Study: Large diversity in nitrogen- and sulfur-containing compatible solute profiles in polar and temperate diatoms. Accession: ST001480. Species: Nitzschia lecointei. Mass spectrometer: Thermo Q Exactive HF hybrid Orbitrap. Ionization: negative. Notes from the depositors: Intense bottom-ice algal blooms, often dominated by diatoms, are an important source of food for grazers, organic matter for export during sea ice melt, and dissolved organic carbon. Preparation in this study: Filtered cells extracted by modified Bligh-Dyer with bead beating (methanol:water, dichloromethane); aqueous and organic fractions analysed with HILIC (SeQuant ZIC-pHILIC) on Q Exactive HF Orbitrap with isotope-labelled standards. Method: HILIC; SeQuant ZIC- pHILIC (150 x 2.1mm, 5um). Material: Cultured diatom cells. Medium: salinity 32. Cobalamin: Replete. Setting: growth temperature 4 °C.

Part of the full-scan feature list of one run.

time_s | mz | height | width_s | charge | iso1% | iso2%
923 | 68.013 | 2.0e6 | 4 | - | - | -
923 | 148.051 | 1.7e6 | 4 | - | - | -
923 | 145.051 | 1.7e6 | 4 | - | - | -
923 | 82.029 | 1.6e6 | 4 | - | - | -
923 | 92.024 | 1.6e6 | 4 | - | - | -
923 | 122.035 | 1.3e6 | 4 | - | - | -
923 | 134.035 | 1.2e6 | 4 | - | - | -
923 | 60.983 | 1.1e6 | 15 | - | - | -
923 | 82.040 | 1.1e6 | 4 | - | - | -
923 | 120.056 | 1.1e6 | 5 | - | - | -
923 | 105.045 | 1.0e6 | 4 | - | - | -
923 | 81.045 | 1.0e6 | 4 | - | - | -
923 | 131.035 | 1.0e6 | 4 | - | - | -
923 | 110.035 | 9.6e5 | 5 | - | - | -
923 | 65.997 | 9.4e5 | 5 | - | - | -
923 | 130.040 | 9.1e5 | 4 | - | - | -
923 | 123.055 | 8.4e5 | 4 | - | - | -
923 | 95.024 | 8.3e5 | 4 | - | - | -
923 | 150.066 | 8.2e5 | 4 | - | - | -
928 | 83.024 | 3.7e6 | 4 | - | - | -
928 | 107.035 | 3.6e6 | 6 | - | - | -
928 | 65.013 | 2.3e6 | 4 | - | - | -
928 | 68.013 | 1.6e6 | 4 | - | - | -
928 | 145.051 | 1.5e6 | 5 | - | - | -
928 | 136.051 | 1.4e6 | 4 | - | - | -
928 | 92.024 | 1.4e6 | 5 | - | - | -
928 | 148.051 | 1.3e6 | 5 | - | - | -
928 | 66.009 | 1.1e6 | 6 | - | - | -
928 | 122.035 | 1.0e6 | 5 | - | - | -
928 | 134.035 | 9.8e5 | 5 | - | - | -
928 | 163.062 | 9.4e5 | 5 | - | - | -
928 | 61.001 | 9.3e5 | 18 | - | - | -
928 | 131.035 | 9.2e5 | 5 | - | - | -
928 | 95.024 | 9.1e5 | 4 | - | - | -
928 | 82.040 | 8.4e5 | 4 | - | - | -
928 | 108.019 | 7.9e5 | 4 | - | - | -
929 | 121.051 | 9.3e5 | 5 | - | - | -
929 | 120.056 | 8.7e5 | 5 | - | - | -
931 | 90.970 | 1.3e6 | 116 | - | - | -
932 | 60.983 | 1.1e6 | 14 | - | - | -
936 | 83.024 | 2.8e6 | 7 | - | - | -
936 | 68.013 | 1.1e6 | 4 | - | - | -
936 | 65.013 | 1.1e6 | 4 | - | - | -
936 | 92.024 | 9.0e5 | 4 | - | - | -
936 | 122.035 | 8.4e5 | 4 | - | - | -
942 | 61.001 | 1.1e6 | 4 | - | - | -
946 | 60.983 | 1.2e6 | 20 | - | - | -
957 | 61.001 | 1.3e6 | 34 | - | - | -
960 | 107.035 | 3.4e6 | 9 | - | - | -
960 | 145.051 | 1.5e6 | 7 | - | - | -
960 | 130.040 | 9.4e5 | 6 | - | - | -
960 | 121.051 | 8.8e5 | 11 | - | - | -
960 | 105.045 | 8.7e5 | 7 | - | - | -
960 | 68.013 | 8.5e5 | 8 | - | - | -
960 | 163.062 | 8.3e5 | 8 | - | - | -
960 | 118.040 | 8.3e5 | 8 | - | - | -
960 | 92.024 | 8.1e5 | 11 | - | - | -
960 | 136.051 | 8.0e5 | 9 | - | - | -
962 | 65.013 | 1.4e6 | 7 | - | - | -
963 | 60.984 | 1.3e6 | 6 | - | - | -
971 | 60.983 | 1.1e6 | 5 | - | - | -
975 | 60.983 | 1.2e6 | 7 | - | - | -
986 | 106.040 | 1.7e7 | 4 | 1 | 5 | -
986 | 83.024 | 4.8e6 | 4 | - | - | -
986 | 109.040 | 4.7e6 | 4 | - | - | -
986 | 107.035 | 4.6e6 | 4 | - | - | -
986 | 91.029 | 2.7e6 | 7 | - | - | -
986 | 65.013 | 2.6e6 | 6 | - | - | -
986 | 132.056 | 2.3e6 | 4 | - | - | -
986 | 145.051 | 2.2e6 | 4 | - | - | -
986 | 68.013 | 2.0e6 | 4 | - | - | -
986 | 136.051 | 1.9e6 | 4 | - | - | -
986 | 92.024 | 1.8e6 | 4 | - | - | -
986 | 122.035 | 1.6e6 | 4 | - | - | -
986 | 148.051 | 1.5e6 | 4 | - | - | -
986 | 66.009 | 1.3e6 | 6 | - | - | -
986 | 120.056 | 1.3e6 | 4 | - | - | -
986 | 107.024 | 1.2e6 | 4 | - | - | -
986 | 131.035 | 1.2e6 | 4 | - | - | -
986 | 134.035 | 1.2e6 | 4 | - | - | -
986 | 163.062 | 1.2e6 | 8 | - | - | -
986 | 121.051 | 1.2e6 | 4 | - | - | -
986 | 105.045 | 1.1e6 | 4 | - | - | -
986 | 82.029 | 1.1e6 | 9 | - | - | -
986 | 65.997 | 9.7e5 | 4 | - | - | -
986 | 150.066 | 9.7e5 | 4 | - | - | -
986 | 81.045 | 9.6e5 | 13 | - | - | -
986 | 123.055 | 9.0e5 | 4 | - | - | -
986 | 110.035 | 8.9e5 | 4 | - | - | -
986 | 157.051 | 8.6e5 | 4 | - | - | -
986 | 130.040 | 8.6e5 | 14 | - | - | -
986 | 159.067 | 8.5e5 | 4 | - | - | -
986 | 82.040 | 8.4e5 | 7 | - | - | -
986 | 95.024 | 8.4e5 | 6 | - | - | -
986 | 108.019 | 8.4e5 | 4 | - | - | -
986 | 171.067 | 8.1e5 | 4 | - | - | -
986 | 118.040 | 8.0e5 | 12 | - | - | -
988 | 94.980 | 1.6e6 | 39 | - | - | -
989 | 60.983 | 1.2e6 | 14 | - | - | -
992 | 60.983 | 1.2e6 | 8 | - | - | -
994 | 61.001 | 1.3e6 | 47 | - | - | -
999 | 90.970 | 1.4e6 | 53 | - | - | -
1002 | 60.983 | 1.2e6 | 10 | - | - | -
1004 | 61.000 | 1.2e6 | 8 | - | - | -
1008 | 60.983 | 1.1e6 | 10 | - | - | -
1014 | 106.040 | 1.1e7 | 14 | 1 | 5 | -
1014 | 107.035 | 3.7e6 | 11 | - | - | -
1014 | 109.040 | 2.9e6 | 9 | 1 | 6 | -
1014 | 132.056 | 2.3e6 | 14 | - | - | -
1014 | 96.959 | 2.1e6 | 61 | - | - | -
1014 | 145.051 | 1.6e6 | 11 | - | - | -
1014 | 120.056 | 1.1e6 | 6 | - | - | -
1014 | 68.013 | 1.1e6 | 7 | - | - | -
1014 | 148.051 | 1.1e6 | 4 | - | - | -
1014 | 131.035 | 1.1e6 | 8 | - | - | -
1014 | 136.051 | 1.1e6 | 5 | - | - | -
1014 | 105.045 | 1.1e6 | 5 | - | - | -
1014 | 65.013 | 1.1e6 | 9 | - | - | -
1014 | 122.035 | 1.1e6 | 5 | - | - | -
1014 | 134.035 | 1.0e6 | 5 | - | - | -
1014 | 121.051 | 9.7e5 | 15 | - | - | -
1014 | 157.051 | 9.3e5 | 4 | - | - | -
1014 | 118.040 | 8.5e5 | 7 | - | - | -
1014 | 150.066 | 8.1e5 | 4 | - | - | -
1014 | 163.062 | 8.1e5 | 11 | - | - | -
1015 | 60.983 | 1.1e6 | 9 | - | - | -
1018 | 90.970 | 1.5e6 | 17 | - | - | -
1023 | 60.983 | 1.2e6 | 14 | - | - | -
1030 | 94.980 | 1.6e6 | 61 | - | - | -
1031 | 107.035 | 3.3e6 | 7 | - | - | -
1031 | 109.040 | 3.1e6 | 15 | - | - | -
1031 | 132.056 | 2.1e6 | 7 | - | - | -
1031 | 65.013 | 1.5e6 | 13 | - | - | -
1031 | 145.051 | 1.5e6 | 7 | 1 | 7 | -
1031 | 68.013 | 1.1e6 | 9 | - | - | -
1031 | 92.024 | 1.1e6 | 14 | - | - | -
1031 | 148.051 | 1.0e6 | 10 | - | - | -
1031 | 136.051 | 9.9e5 | 12 | - | - | -
1031 | 134.035 | 9.5e5 | 5 | - | - | -
1031 | 120.056 | 9.2e5 | 7 | - | - | -
1031 | 163.062 | 8.6e5 | 10 | - | - | -
1031 | 122.035 | 8.3e5 | 13 | - | - | -
1033 | 61.001 | 1.2e6 | 24 | - | - | -
1035 | 60.983 | 1.2e6 | 17 | - | - | -
1043 | 60.983 | 1.2e6 | 9 | - | - | -
1046 | 60.982 | 1.2e6 | 8 | - | - | -
1054 | 60.983 | 1.1e6 | 6 | - | - | -
1055 | 90.970 | 1.5e6 | 70 | - | - | -
1058 | 109.040 | 2.2e6 | 8 | 1 | 6 | -
1058 | 68.013 | 9.0e5 | 8 | - | - | -
1059 | 61.001 | 1.3e6 | 31 | - | - | -
1061 | 61.001 | 1.1e6 | 6 | - | - | -
1063 | 65.013 | 1.0e6 | 5 | - | - | -
1067 | 60.983 | 1.4e6 | 15 | - | - | -
1069 | 65.013 | 1.1e6 | 4 | - | - | -
1080 | 96.959 | 1.7e6 | 35 | - | - | -
1082 | 106.040 | 7.6e6 | 16 | - | - | -
1082 | 83.024 | 2.4e6 | 7 | - | - | -
1082 | 60.983 | 1.3e6 | 20 | - | - | -
1082 | 68.013 | 1.1e6 | 7 | - | - | -
1082 | 92.024 | 9.1e5 | 8 | - | - | -
1082 | 136.051 | 9.0e5 | 8 | - | - | -
1083 | 109.040 | 2.4e6 | 8 | 1 | 7 | -
1083 | 148.051 | 8.0e5 | 8 | - | - | -
1083 | 122.035 | 7.9e5 | 8 | - | - | -
1084 | 61.001 | 1.0e6 | 9 | - | - | -
1085 | 65.013 | 1.6e6 | 7 | - | - | -
1085 | 145.051 | 1.0e6 | 8 | - | - | -
1090 | 60.983 | 1.2e6 | 14 | - | - | -
1095 | 61.002 | 8.5e5 | 6 | - | - | -
1097 | 94.980 | 1.3e6 | 23 | - | - | -
1104 | 68.013 | 1.1e6 | 12 | - | - | -
1104 | 92.024 | 1.1e6 | 10 | - | - | -
1105 | 65.013 | 1.2e6 | 5 | - | - | -
1109 | 60.967 | 9.1e5 | 5 | - | - | -
1110 | 96.959 | 1.6e6 | 19 | - | - | -
1112 | 106.040 | 1.2e7 | 13 | 1 | 5 | -
1112 | 107.035 | 3.9e6 | 7 | - | - | -
1112 | 109.040 | 3.2e6 | 14 | - | - | -
1112 | 132.056 | 2.3e6 | 13 | - | - | -
1112 | 91.029 | 2.0e6 | 14 | - | - | -
1112 | 145.051 | 1.4e6 | 13 | - | - | -
1112 | 148.051 | 1.3e6 | 4 | - | - | -
1112 | 122.035 | 1.3e6 | 4 | - | - | -
1112 | 120.056 | 1.3e6 | 4 | - | - | -
1112 | 131.035 | 1.1e6 | 5 | - | - | -
1112 | 105.045 | 1.1e6 | 12 | - | - | -
1112 | 121.051 | 1.1e6 | 10 | - | - | -
1112 | 130.040 | 1.1e6 | 4 | - | - | -
1112 | 134.035 | 9.7e5 | 4 | - | - | -
1112 | 118.040 | 9.5e5 | 7 | - | - | -
1113 | 61.000 | 1.4e6 | 66 | - | - | -
1113 | 94.980 | 1.3e6 | 18 | - | - | -
1123 | 131.082 | 1.7e6 | 32 | 1 | 7 | -
1124 | 173.104 | 5.4e6 | 33 | 1 | 9 | -
1130 | 131.035 | 7.9e5 | 13 | - | - | -
1131 | 80.964 | 8.1e5 | 113 | - | - | -
1132 | 60.983 | 1.2e6 | 12 | - | - | -
1135 | 96.959 | 1.6e6 | 18 | - | - | -
1135 | 61.000 | 1.3e6 | 8 | - | - | -
